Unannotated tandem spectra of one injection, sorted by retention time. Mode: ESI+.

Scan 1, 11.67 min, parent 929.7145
very strong (50-100%): 929.7148
medium (5-20%): 131.0803 207.1294 219.0459 226.9687 231.2019 237.1428 274.9044 331.2352 346.9935 362.0127 372.7765 405.0613 451.2775 461.3260 493.4261 495.2175 557.5600 625.9429 675.5434 676.5366 678.5858 817.5968 848.7043 869.6896 870.7216 871.6653 927.7081

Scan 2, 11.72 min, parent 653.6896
very strong (50-100%): 264.1824 544.4792
strong (20-50%): 225.1261 262.1650 432.3303
medium (5-20%): 163.1476 179.1129 190.1668 192.1816 216.1545 221.1503 232.1851 236.1784 238.2008 263.1749 265.1837 280.1781 281.1830 282.1980 283.2028 320.1780 431.4838 432.3723 504.4665 545.4819 546.4924 594.6403 651.6487

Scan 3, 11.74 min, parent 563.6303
very strong (50-100%): 563.6273
strong (20-50%): 451.4672 452.4599 520.7678
medium (5-20%): 123.0934 125.1311 166.2011 181.1478 189.0892 194.2279 199.1042 200.2195 227.0422 243.1135 255.1469 311.0259 321.3201 329.3889 373.3664 394.4076 394.4708 421.3222 492.7069 510.7420 515.4842 520.4575 535.6021 549.5927

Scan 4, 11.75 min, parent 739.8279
very strong (50-100%): 575.6342 739.8217
strong (20-50%): 308.2628 391.4225 576.6354
medium (5-20%): 154.1483 164.1875 169.1488 207.2107 209.2194 248.2177 260.2235 280.2493 303.3495 306.2382 308.0876 309.2601 318.1561 352.1293 364.3209 368.9539 401.0609 550.5999 575.3222 576.7174 600.6404 630.6281 683.7554

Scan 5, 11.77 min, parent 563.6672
very strong (50-100%): 451.4997 563.6680
strong (20-50%): 130.1595 561.6543
medium (5-20%): 80.0922 135.0634 135.1767 159.0336 181.0875 189.1428 240.2580 245.1053 279.2605 283.1379 284.0420 285.0347 295.2109 320.2766 338.2342 345.0844 379.0369 383.3964 453.5012 510.7823 514.6117 517.6155 527.6196 561.7728

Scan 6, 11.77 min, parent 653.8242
very strong (50-100%): 264.2357
strong (20-50%): 192.2245 225.1751 265.2402 282.2562
medium (5-20%): 48.9855 107.1010 125.9190 133.1295 150.1612 159.0348 190.2049 198.0639 215.1733 218.2093 223.2030 236.2312 237.2351 238.2567 239.1991 243.1934 259.2454 262.2183 268.7360 303.2241 544.5964 545.5942 595.7734

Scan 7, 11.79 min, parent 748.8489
very strong (50-100%): 688.7996 748.8498
strong (20-50%): 666.8074 689.8096 747.1627
medium (5-20%): 99.1257 177.1435 184.1633 205.2000 251.2028 264.8802 293.2762 301.2667 320.2821 321.3938 347.1362 360.3510 415.4193 416.4817 457.3864 473.3672 523.5337 554.6421 616.1655 667.8140 690.8078 739.0143 744.8494

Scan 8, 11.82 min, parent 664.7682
very strong (50-100%): 661.7451 662.7563 664.7725
strong (20-50%): 225.1742 227.1904 235.2679 349.3833 380.3709 549.5920 551.5803 604.7235
medium (5-20%): 71.9299 209.1691 219.2294 228.1967 243.1971 287.2891 297.3359 304.3618 315.2591 491.5424 492.5752 494.4816 550.5756 552.8986 563.5385 659.7841 660.7952

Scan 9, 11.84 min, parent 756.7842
very strong (50-100%): 756.7870
strong (20-50%): 184.1347 320.2579
medium (5-20%): 124.1326 124.9846 164.9932 166.1956 175.0977 191.0922 193.0706 220.9086 237.0126 248.9493 265.1954 294.1578 299.1560 321.2561 322.2547 325.0588 387.2062 431.2584 556.6490 591.5997 643.7390 644.6450 710.9166 753.8049 754.6343

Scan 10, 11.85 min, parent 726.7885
very strong (50-100%): 685.6587
strong (20-50%): 513.5233 658.7167 666.7474 667.7499 686.6605
medium (5-20%): 124.1304 181.1418 193.0733 228.1605 249.2537 284.2484 285.2448 294.0453 294.3002 309.3840 312.2473 344.8841 383.3000 383.3428 464.5178 512.5349 514.5247 554.5820 554.6385 555.5844 685.8192 687.6693

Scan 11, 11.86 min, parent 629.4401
very strong (50-100%): 629.4435
medium (5-20%): 125.0778 139.1076 179.1393 220.9853 231.1258 239.1271 306.3145 326.0650 326.2480 330.3000 331.1713 333.2656 343.2724 353.1731 361.3038 368.2290 369.1413 412.4149 419.1193 428.2440 485.2967 536.5325 573.5262 597.5334 609.4836 612.9878 627.6650

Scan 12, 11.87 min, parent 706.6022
very strong (50-100%): 706.6054
strong (20-50%): 161.0998 245.1715 373.2701 438.3316 594.4631 663.5336 703.5042
medium (5-20%): 127.1674 132.8745 135.0210 207.0826 231.0381 263.1379 263.2250 290.2481 299.0345 314.2140 325.2506 326.8336 385.2049 407.3238 482.3488 509.3812 539.1050 548.4626 594.5244 607.4531

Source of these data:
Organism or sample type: Mus musculus
Instrument: maXis
Run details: extract: methanol-water (1:1); genotype: germ free; method: extraction methanol-water (1:1); C18 positive ESI; sex: female; health: healthy
Title: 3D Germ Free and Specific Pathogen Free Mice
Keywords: mouse
